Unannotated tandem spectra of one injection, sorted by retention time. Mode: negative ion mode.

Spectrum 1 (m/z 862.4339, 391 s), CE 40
78.9575 (100), 96.9682 (21), 99.9245 (4), 152.9947 (21), 223.0013 (8), 241.0123 (39), 242.0164 (5), 279.2327 (38), 280.2359 (21), 283.2642 (41), 284.2679 (25), 419.2601 (5), 420.2619 (6), 582.3140 (6)

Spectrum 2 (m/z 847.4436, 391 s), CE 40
78.9576 (69), 99.9243 (14), 115.9195 (37), 116.9273 (19), 152.9951 (12), 179.8911 (27), 180.8994 (12), 196.8945 (30), 235.9184 (6), 236.9272 (6), 255.2332 (23), 281.2498 (14), 756.4125 (6), 847.4452 (100)

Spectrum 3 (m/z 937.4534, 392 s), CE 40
71.9462 (10), 78.9575 (100), 94.9375 (9), 196.0374 (25), 241.7936 (10), 281.2480 (12), 326.2683 (10), 437.3693 (10), 537.2257 (19), 541.4108 (9), 553.2241 (10), 581.2157 (35), 629.4628 (10), 845.4388 (20)

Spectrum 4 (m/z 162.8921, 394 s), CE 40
91.0172 (1), 92.9943 (10), 114.9986 (1), 116.9193 (1), 118.9912 (2), 119.0491 (1), 142.9923 (5), 145.8897 (7), 162.8926 (100)

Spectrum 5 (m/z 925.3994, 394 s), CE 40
78.9574 (42), 104.9332 (11), 162.8925 (40), 241.8608 (12), 242.8611 (58), 251.2857 (8), 255.2336 (21), 281.2494 (12), 325.3382 (10), 783.7784 (10), 785.2974 (10), 875.3976 (100)

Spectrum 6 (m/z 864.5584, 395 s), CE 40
78.9574 (100), 96.0708 (10), 142.0496 (11), 152.9949 (15), 179.8913 (14), 196.8949 (10), 241.0128 (13), 269.2485 (42), 284.2678 (19), 327.2338 (40), 494.3249 (13), 804.5506 (41), 814.4374 (32), 864.5689 (72)

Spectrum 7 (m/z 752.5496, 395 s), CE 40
78.9575 (24), 152.9946 (5), 158.0261 (13), 176.0378 (4), 255.2332 (81), 281.2485 (100), 752.5521 (55)

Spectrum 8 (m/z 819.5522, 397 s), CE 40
61.9868 (100), 78.9575 (4), 661.3809 (3)

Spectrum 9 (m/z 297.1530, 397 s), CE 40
62.9625 (3), 79.9559 (2), 82.0481 (2), 165.0558 (2), 183.0113 (52), 184.0185 (2), 197.0271 (2), 216.0097 (2), 228.9898 (4), 236.9979 (2), 256.9831 (4), 276.9899 (3), 297.1532 (100)

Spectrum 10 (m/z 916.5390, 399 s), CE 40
69.9476 (4), 115.9194 (100), 158.9745 (31)

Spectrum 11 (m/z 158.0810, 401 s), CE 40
58.0283 (19), 98.0596 (4), 99.9245 (3), 114.0911 (6), 115.9194 (100), 116.0704 (23), 116.9273 (4), 140.0707 (6), 141.8892 (3), 158.0812 (9)

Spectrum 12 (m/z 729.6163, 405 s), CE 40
129.8760 (92), 198.9092 (76), 265.1382 (95), 292.8102 (92), 305.8088 (100), 317.3034 (79), 336.2859 (89), 389.3820 (97)

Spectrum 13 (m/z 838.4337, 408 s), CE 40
78.9575 (100), 99.9243 (25), 114.9478 (10), 141.9594 (13), 152.9949 (24), 179.8911 (23), 196.8943 (35), 255.2344 (32), 328.2350 (10), 636.9113 (10), 695.4719 (11), 778.3873 (13), 778.5561 (14), 838.4296 (42)

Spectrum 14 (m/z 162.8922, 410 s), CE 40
68.9943 (1), 92.9943 (8), 94.9924 (1), 114.9993 (1), 118.9913 (2), 119.0129 (1), 142.9918 (5), 145.8895 (6), 162.8926 (100)

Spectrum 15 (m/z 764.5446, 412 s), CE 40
59.0117 (3), 78.9575 (23), 140.0106 (10), 196.0375 (5), 241.2177 (17), 255.2332 (78), 281.2486 (12), 285.2587 (5), 303.2330 (21), 329.2491 (100), 452.2780 (9), 704.5253 (9)

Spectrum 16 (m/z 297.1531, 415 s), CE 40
62.9625 (5), 183.0113 (59), 184.0188 (3), 197.0274 (7), 228.9894 (3), 256.9841 (4), 276.9898 (4), 297.1530 (100)

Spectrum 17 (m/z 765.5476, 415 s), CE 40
78.9575 (53), 140.0106 (20), 196.0379 (12), 241.2177 (18), 242.2215 (12), 255.2333 (81), 256.2365 (44), 281.2485 (51), 282.2523 (32), 303.2330 (93), 304.2365 (77), 329.2491 (100), 330.2528 (100), 705.5283 (15)

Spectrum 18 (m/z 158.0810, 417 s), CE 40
58.0283 (27), 98.0598 (4), 99.9243 (3), 114.0911 (9), 115.9194 (100), 116.0703 (30), 116.9271 (4), 140.0704 (7), 141.8889 (4), 158.0812 (12)

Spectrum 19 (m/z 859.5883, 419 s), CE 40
99.9243 (4), 115.9194 (100), 116.9272 (4), 158.9744 (27)

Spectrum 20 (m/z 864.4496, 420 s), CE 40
78.9574 (100), 99.9243 (23), 114.9476 (11), 115.9190 (18), 152.9946 (11), 179.8911 (14), 196.8937 (30), 269.2479 (39), 281.2490 (19), 283.2435 (14), 327.2342 (45), 804.4029 (18), 804.5574 (31), 864.4478 (39)

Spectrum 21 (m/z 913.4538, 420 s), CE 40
78.9575 (100), 163.1649 (7), 194.0217 (9), 196.0379 (14), 270.9662 (8), 281.2500 (18), 537.2297 (9), 553.2246 (13), 581.2175 (28), 603.2041 (12), 629.1530 (7), 746.1625 (8), 821.4382 (13), 850.9494 (9)

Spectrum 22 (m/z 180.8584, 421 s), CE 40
66.9974 (1), 68.9942 (4), 79.9558 (4), 92.9923 (4), 94.9924 (2), 104.9944 (2), 132.9897 (4), 136.9826 (6), 140.9939 (2), 160.9848 (2), 161.0014 (3), 163.8869 (10), 164.8949 (5), 180.8583 (100)

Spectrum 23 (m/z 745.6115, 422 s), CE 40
59.9363 (80), 65.0227 (81), 241.0179 (92), 405.7962 (88), 436.2816 (98), 559.0366 (97), 573.4537 (100), 627.8411 (82), 705.2684 (100)

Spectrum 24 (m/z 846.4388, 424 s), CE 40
78.9576 (100), 99.9243 (28), 114.9479 (7), 115.9192 (17), 141.9589 (10), 179.8914 (27), 180.8990 (13), 196.8942 (44), 239.2388 (17), 375.2311 (13), 502.2044 (29), 786.3901 (14), 828.4260 (10), 846.4434 (23)

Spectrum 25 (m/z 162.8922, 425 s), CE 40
92.9942 (9), 94.9925 (1), 114.9984 (1), 116.9197 (3), 118.9917 (1), 119.0127 (1), 119.0487 (1), 121.0401 (1), 123.0029 (1), 126.8290 (1), 142.9916 (5), 145.8895 (7), 162.8926 (100)

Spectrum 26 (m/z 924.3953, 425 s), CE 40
78.9576 (64), 115.9194 (14), 162.8929 (27), 177.8800 (8), 187.9252 (9), 225.8563 (6), 226.7372 (6), 242.8605 (39), 257.8473 (6), 473.1187 (8), 508.1949 (6), 564.1652 (19), 744.3101 (6), 892.4055 (100)

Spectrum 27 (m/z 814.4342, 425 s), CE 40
78.9575 (100), 99.9244 (32), 141.9589 (20), 152.9949 (20), 179.8917 (21), 180.8993 (17), 196.8949 (36), 255.2334 (47), 279.2339 (30), 307.2661 (13), 327.2346 (33), 746.5173 (17), 754.3895 (36), 814.4351 (94)

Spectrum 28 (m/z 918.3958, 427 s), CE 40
78.9574 (68), 140.8988 (15), 156.8940 (27), 165.8945 (9), 171.8808 (10), 219.8593 (15), 236.8615 (66), 251.8491 (8), 261.8927 (8), 435.0690 (7), 558.1633 (21), 711.5800 (8), 886.4045 (100), 886.5650 (13)

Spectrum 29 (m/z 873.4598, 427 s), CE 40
78.9575 (100), 99.9245 (21), 115.9194 (45), 116.9272 (29), 152.9947 (16), 179.8916 (33), 196.8946 (40), 235.9203 (7), 279.2335 (13), 283.2641 (25), 345.9947 (9), 354.9235 (8), 855.4468 (15), 873.4605 (97)

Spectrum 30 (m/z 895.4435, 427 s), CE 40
78.9575 (100), 139.9066 (12), 155.9017 (9), 187.8911 (8), 214.9398 (7), 277.7095 (7), 436.2856 (11), 437.2870 (8), 493.2000 (19), 495.2181 (20), 511.2129 (20), 539.2079 (39), 572.7513 (7), 803.4269 (13)

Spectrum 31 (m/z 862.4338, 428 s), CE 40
78.9575 (100), 99.9244 (11), 115.9193 (26), 116.9269 (27), 178.8842 (8), 179.8914 (31), 180.8991 (18), 196.8933 (38), 229.7393 (8), 229.7601 (8), 283.2437 (16), 327.2322 (68), 502.2039 (85), 802.5813 (57)

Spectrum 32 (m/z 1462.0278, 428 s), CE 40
140.0105 (8), 196.0375 (5), 239.2389 (4), 255.2331 (39), 279.2329 (77), 283.2432 (13), 327.2332 (49), 436.2820 (13), 452.2758 (4), 714.5098 (58), 746.5147 (100)

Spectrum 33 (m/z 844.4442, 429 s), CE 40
78.9576 (100), 97.9299 (24), 115.9194 (67), 152.9944 (20), 177.8970 (32), 194.9000 (31), 279.2319 (15), 283.2643 (28), 419.2579 (16), 500.2083 (31), 699.4954 (24), 784.4015 (20), 826.4307 (18), 844.4375 (31)

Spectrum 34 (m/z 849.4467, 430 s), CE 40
78.9575 (100), 152.9949 (19), 196.8947 (13), 197.8945 (8), 198.8947 (8), 283.2665 (8), 284.2692 (7), 297.2799 (14), 298.2844 (14), 328.2365 (8), 505.2093 (8), 762.5189 (12), 789.3998 (8), 831.4196 (8)

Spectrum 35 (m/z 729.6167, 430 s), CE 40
53.6034 (89), 55.2702 (72), 69.3350 (88), 144.3745 (76), 427.5600 (77), 589.8964 (97), 601.0392 (82), 694.6314 (100)

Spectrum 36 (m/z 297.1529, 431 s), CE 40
62.9626 (3), 104.8925 (1), 183.0113 (47), 184.0195 (2), 197.0269 (4), 216.0089 (2), 256.9849 (3), 297.1530 (100)

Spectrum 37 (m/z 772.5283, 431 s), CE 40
59.0124 (10), 78.9576 (40), 283.2424 (38), 327.2327 (100), 329.2487 (16), 462.2996 (35), 611.9542 (10), 772.5276 (26)

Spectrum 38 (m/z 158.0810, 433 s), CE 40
58.0283 (21), 98.0597 (4), 99.9244 (4), 114.0911 (7), 115.9194 (100), 116.0704 (28), 116.9273 (5), 140.0705 (7), 141.8895 (3), 158.0813 (14)

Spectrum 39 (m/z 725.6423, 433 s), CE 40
79.9781 (85), 118.9236 (91), 484.2327 (100), 517.3300 (99), 518.1564 (96)

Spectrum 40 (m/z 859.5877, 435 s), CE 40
115.9194 (100), 116.9272 (3), 158.9745 (26)

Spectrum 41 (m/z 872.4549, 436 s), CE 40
78.9575 (100), 99.9244 (29), 115.9194 (17), 116.9272 (10), 141.9586 (11), 179.8911 (28), 180.8992 (9), 196.8942 (51), 401.2483 (11), 528.2202 (30), 546.2279 (9), 812.4037 (15), 854.4529 (22), 872.4490 (29)

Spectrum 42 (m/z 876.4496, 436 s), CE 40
78.9574 (100), 99.9244 (40), 114.9476 (12), 115.9193 (26), 141.9587 (12), 179.8913 (37), 180.8996 (9), 196.0371 (8), 196.8942 (34), 269.2488 (25), 532.2160 (27), 816.4062 (13), 858.4345 (13), 876.4448 (27)

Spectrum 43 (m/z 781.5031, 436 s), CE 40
78.9575 (18), 91.9442 (11), 121.8503 (11), 283.2649 (43), 295.3676 (11), 303.2323 (100), 663.8246 (12), 781.5014 (79)

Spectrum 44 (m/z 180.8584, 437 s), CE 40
68.9941 (1), 79.9557 (2), 92.9927 (2), 94.9928 (1), 108.9896 (1), 132.9898 (1), 136.9824 (1), 139.0756 (1), 140.9951 (1), 160.9847 (1), 161.0016 (1), 163.8867 (5), 164.8948 (2), 180.8584 (100)

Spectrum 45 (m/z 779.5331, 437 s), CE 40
78.9575 (79), 104.1191 (28), 269.2493 (49), 270.2523 (100), 271.2570 (57), 283.2423 (29), 284.2487 (29), 327.2347 (38), 328.2375 (66), 329.2407 (52), 404.3014 (34), 577.3102 (32), 773.9706 (30), 779.5292 (48)

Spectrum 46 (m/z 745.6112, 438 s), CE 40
69.0663 (97), 78.9573 (49), 107.9048 (26), 229.1987 (30), 327.2342 (100), 627.2527 (32), 699.6030 (62)

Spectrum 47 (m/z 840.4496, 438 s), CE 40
59.0122 (5), 78.9575 (36), 99.9243 (5), 115.9196 (15), 168.0419 (5), 196.8943 (6), 269.2487 (53), 279.2330 (5), 281.2490 (6), 303.2328 (100), 494.3282 (9), 780.4066 (6), 780.5541 (49), 840.4476 (13)

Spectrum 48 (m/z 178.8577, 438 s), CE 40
83.9433 (1), 90.9969 (2), 92.9940 (3), 120.0698 (1), 130.9913 (2), 134.9865 (2), 145.1873 (1), 151.0754 (2), 159.0061 (1), 161.8847 (17), 162.8927 (9), 178.8577 (100)

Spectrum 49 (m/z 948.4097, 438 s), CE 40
78.9574 (67), 156.8936 (10), 159.8929 (13), 160.8919 (21), 226.7456 (8), 236.8617 (9), 239.8610 (16), 240.8598 (33), 306.1152 (9), 469.2127 (8), 588.1812 (13), 649.3354 (9), 861.3123 (9), 916.4240 (100)

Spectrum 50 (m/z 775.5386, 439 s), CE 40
78.9574 (90), 87.8641 (13), 283.2435 (17), 284.2477 (48), 285.2510 (30), 327.2342 (49), 328.2376 (100), 329.2414 (73), 330.2433 (31), 420.2299 (15), 463.3022 (23), 464.3054 (19), 715.8798 (15), 775.5317 (63)

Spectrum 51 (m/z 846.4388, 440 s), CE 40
78.9575 (100), 99.9243 (31), 115.9194 (23), 141.9595 (14), 179.8919 (33), 180.8996 (8), 196.8941 (53), 213.9150 (8), 239.2386 (18), 502.2046 (25), 711.2946 (9), 786.3975 (15), 828.4223 (9), 846.4365 (36)

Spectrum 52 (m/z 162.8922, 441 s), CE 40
68.9944 (1), 91.0174 (1), 92.9942 (8), 94.9925 (1), 114.9986 (1), 116.9119 (1), 116.9193 (4), 118.9231 (1), 118.9914 (2), 121.0398 (1), 135.0435 (1), 142.9918 (5), 145.8894 (6), 162.8925 (100)

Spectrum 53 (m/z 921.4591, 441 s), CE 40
78.9575 (100), 139.9068 (16), 155.9012 (9), 214.9404 (10), 239.8599 (8), 462.2991 (16), 463.3038 (15), 521.2292 (24), 535.2092 (9), 537.2264 (25), 565.2253 (42), 719.5276 (9), 829.4410 (25), 889.4025 (26)

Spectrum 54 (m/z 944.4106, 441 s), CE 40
78.9575 (50), 139.8902 (9), 156.8934 (30), 165.8940 (8), 219.8587 (11), 236.8618 (68), 251.8483 (12), 256.0020 (9), 283.0852 (8), 374.4379 (9), 437.6746 (10), 522.7203 (10), 584.1791 (15), 912.4199 (100)

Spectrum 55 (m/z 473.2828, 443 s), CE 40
76.0001 (3), 84.8773 (3), 87.9751 (3), 115.9186 (4), 178.8116 (3), 205.1595 (25), 226.1102 (3), 264.9560 (3), 306.6943 (3), 457.2517 (13), 473.2829 (100)

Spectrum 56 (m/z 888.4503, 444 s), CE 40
78.9574 (100), 115.9192 (28), 116.9272 (39), 119.1344 (14), 179.8916 (32), 180.8999 (22), 196.8945 (49), 462.2924 (14), 528.2191 (85)

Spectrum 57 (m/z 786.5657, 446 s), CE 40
78.9576 (21), 152.9949 (3), 269.8307 (3), 279.2326 (100), 283.2629 (6), 464.3158 (7), 468.4734 (4), 472.7702 (3), 527.1907 (3), 726.5474 (33)

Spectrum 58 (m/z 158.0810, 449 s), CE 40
58.0283 (22), 98.0596 (4), 99.9244 (4), 114.0913 (7), 115.9194 (100), 116.0704 (28), 116.9274 (3), 140.0706 (6), 141.8896 (4), 158.0812 (12)

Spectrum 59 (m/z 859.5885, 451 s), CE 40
115.9194 (100), 158.9746 (27)

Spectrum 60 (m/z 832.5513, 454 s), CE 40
70.0112 (18), 78.9576 (32), 229.1964 (11), 276.0186 (11), 283.2437 (32), 327.2337 (100), 832.5542 (70)

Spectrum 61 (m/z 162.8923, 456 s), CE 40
68.9940 (1), 92.9942 (8), 116.9195 (1), 118.9912 (1), 142.9917 (4), 143.0116 (1), 145.8895 (6), 162.8926 (100)

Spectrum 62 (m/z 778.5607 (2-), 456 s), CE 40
255.2332 (100), 269.2475 (4), 329.2487 (18), 718.5406 (64), 778.5715 (19)

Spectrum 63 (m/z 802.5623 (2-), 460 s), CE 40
168.0424 (5), 255.2330 (46), 279.2328 (88), 280.2363 (10), 283.2661 (5), 295.2623 (5), 327.2309 (6), 455.6218 (5), 511.7480 (4), 553.3821 (5), 742.5409 (100), 802.5569 (34), 1258.2919 (6), 1526.5331 (5)

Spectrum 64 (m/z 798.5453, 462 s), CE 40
78.9575 (36), 186.8414 (14), 226.7420 (13), 283.2439 (30), 327.2339 (100), 465.8846 (14), 488.3116 (22), 521.1735 (13), 798.5443 (33)

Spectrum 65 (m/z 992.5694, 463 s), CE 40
99.9244 (4), 115.9194 (100), 116.9270 (3), 158.9745 (27)

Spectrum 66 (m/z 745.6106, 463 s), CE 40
180.8886 (81), 211.9334 (79), 334.9924 (100), 420.9833 (97), 645.8696 (91)

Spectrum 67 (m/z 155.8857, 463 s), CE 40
58.0283 (1), 70.8967 (1), 84.0439 (1), 125.0199 (1), 135.9020 (1), 139.8910 (10), 155.8860 (100)

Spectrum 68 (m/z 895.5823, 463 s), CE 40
100.9493 (69), 122.0524 (75), 388.0575 (91), 390.8025 (80), 399.1425 (87), 564.6156 (79), 616.2155 (88), 642.2050 (100), 784.6581 (95)

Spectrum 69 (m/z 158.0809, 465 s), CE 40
58.0283 (21), 98.0596 (4), 99.9243 (4), 114.0912 (8), 115.9194 (100), 116.0703 (27), 116.9271 (3), 140.0705 (5), 141.8891 (10), 142.8899 (4), 158.0814 (15)

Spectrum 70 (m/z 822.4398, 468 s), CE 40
78.9576 (100), 99.9243 (24), 115.9193 (16), 179.8913 (36), 196.8948 (50), 239.2398 (14), 256.8494 (13), 822.4348 (44)

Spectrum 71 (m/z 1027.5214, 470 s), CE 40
90.9220 (47), 90.9322 (76), 91.9300 (100), 93.9455 (28), 107.9248 (17), 109.9411 (13), 149.9358 (83), 181.2243 (13), 193.9268 (43), 211.1589 (14), 350.6509 (14), 644.1467 (14), 903.8447 (15), 906.0601 (13)

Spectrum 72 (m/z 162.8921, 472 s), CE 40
59.0408 (1), 67.0078 (1), 68.9943 (1), 92.9944 (7), 98.0606 (1), 118.9911 (1), 119.0491 (1), 135.0438 (1), 142.9915 (4), 145.8894 (7), 158.9895 (1), 162.8926 (100)

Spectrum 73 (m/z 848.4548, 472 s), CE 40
78.9575 (100), 99.9243 (42), 114.9478 (23), 115.9196 (27), 141.9591 (17), 179.8917 (40), 196.8949 (53), 316.3882 (15), 375.2332 (26), 502.2018 (31), 753.7814 (15), 788.4127 (36), 830.4362 (28), 848.4510 (55)

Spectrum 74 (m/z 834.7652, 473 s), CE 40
78.9576 (17), 121.8443 (7), 273.1879 (8), 281.2482 (100), 282.2529 (10), 327.2358 (9), 532.0146 (9), 679.6438 (8), 774.7446 (43)

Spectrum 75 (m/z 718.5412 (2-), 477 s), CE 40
255.2332 (100), 480.3089 (3), 718.5408 (24)

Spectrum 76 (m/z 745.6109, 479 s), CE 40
78.1024 (31), 255.2329 (75), 281.2498 (100), 282.2509 (88), 404.3976 (33), 643.2363 (35)

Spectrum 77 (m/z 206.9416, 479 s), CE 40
92.9943 (6), 116.9941 (8), 118.9921 (7), 143.0493 (3), 148.8998 (3), 162.9820 (7), 164.8946 (100), 166.9915 (9), 174.8602 (12), 186.9988 (7), 206.9424 (13)

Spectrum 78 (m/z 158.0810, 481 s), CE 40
58.0283 (28), 98.0595 (6), 114.0910 (8), 115.9194 (100), 116.0704 (33), 116.9274 (4), 140.0703 (7), 141.8893 (6), 158.0812 (14)

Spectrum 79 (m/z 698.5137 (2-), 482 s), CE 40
255.2341 (7), 279.2327 (100), 418.2751 (3), 436.2828 (9), 698.5150 (40)

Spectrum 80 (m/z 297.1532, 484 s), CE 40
62.9625 (5), 79.9557 (3), 152.9951 (2), 170.0034 (2), 183.0113 (56), 184.0189 (3), 197.0262 (5), 223.0011 (2), 228.9894 (4), 256.9847 (3), 276.9893 (3), 297.1530 (100)

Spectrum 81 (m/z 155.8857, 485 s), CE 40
58.0283 (4), 84.0440 (4), 138.9728 (1), 139.8908 (10), 155.8860 (100)

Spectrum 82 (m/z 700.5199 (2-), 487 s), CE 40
140.0105 (6), 196.0376 (6), 279.2328 (74), 280.2360 (100), 281.2389 (47), 334.1855 (4), 360.6861 (4), 436.2831 (4), 437.2850 (7), 438.2894 (7), 493.2441 (4), 700.5207 (86), 1141.6218 (4), 1184.1803 (4)

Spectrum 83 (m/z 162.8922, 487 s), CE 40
68.9940 (1), 91.0176 (1), 92.9944 (7), 93.9124 (1), 94.9927 (1), 114.9992 (1), 118.9914 (1), 142.9919 (3), 143.0102 (1), 145.8896 (6), 162.8926 (100)

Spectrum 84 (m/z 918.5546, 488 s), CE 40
115.9194 (100), 158.9745 (28)

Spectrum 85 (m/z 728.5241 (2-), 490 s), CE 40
140.0106 (4), 196.0370 (3), 269.2490 (42), 279.2326 (100), 466.2927 (3), 728.5253 (45)

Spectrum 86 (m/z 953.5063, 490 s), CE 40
90.9220 (32), 90.9320 (82), 91.9297 (82), 93.9455 (31), 109.9402 (20), 119.9249 (12), 146.9223 (23), 147.9196 (14), 149.9357 (100), 192.9282 (25), 193.9261 (47), 220.9628 (14), 540.8410 (13), 799.0842 (12)

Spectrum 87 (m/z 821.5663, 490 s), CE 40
61.9868 (100), 745.2592 (3)

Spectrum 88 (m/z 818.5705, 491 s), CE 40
57.0330 (10), 61.0552 (9), 61.9870 (22), 78.9577 (37), 79.0212 (10), 283.2379 (20), 283.2673 (87), 327.2327 (100), 450.8875 (11), 508.3422 (13), 818.5644 (18)

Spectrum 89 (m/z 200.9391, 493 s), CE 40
99.9243 (7), 130.0498 (4), 158.8921 (100), 159.8932 (5), 180.9910 (8), 200.9399 (12)

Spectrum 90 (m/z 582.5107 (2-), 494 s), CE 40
96.8461 (9), 120.5852 (11), 256.9519 (10), 280.2648 (27), 536.5038 (100), 671.0477 (13)

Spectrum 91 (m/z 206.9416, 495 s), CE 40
68.9944 (3), 75.0018 (3), 92.9943 (6), 116.9946 (8), 118.9919 (5), 148.8994 (4), 162.9824 (7), 164.8946 (100), 166.9919 (7), 174.8602 (15), 186.9987 (8), 206.9417 (15)

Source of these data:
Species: Mus musculus
Acquired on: Thermo Q Exactive Plus Orbitrap
Run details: method: negative ion mode, reversed phase C18; material: heart; time: 8 weeks post-surgery; genotype: hepatocyte-specific Fgf21 knockout (Alb-Cre); treatment: transverse aortic constriction
Dataset: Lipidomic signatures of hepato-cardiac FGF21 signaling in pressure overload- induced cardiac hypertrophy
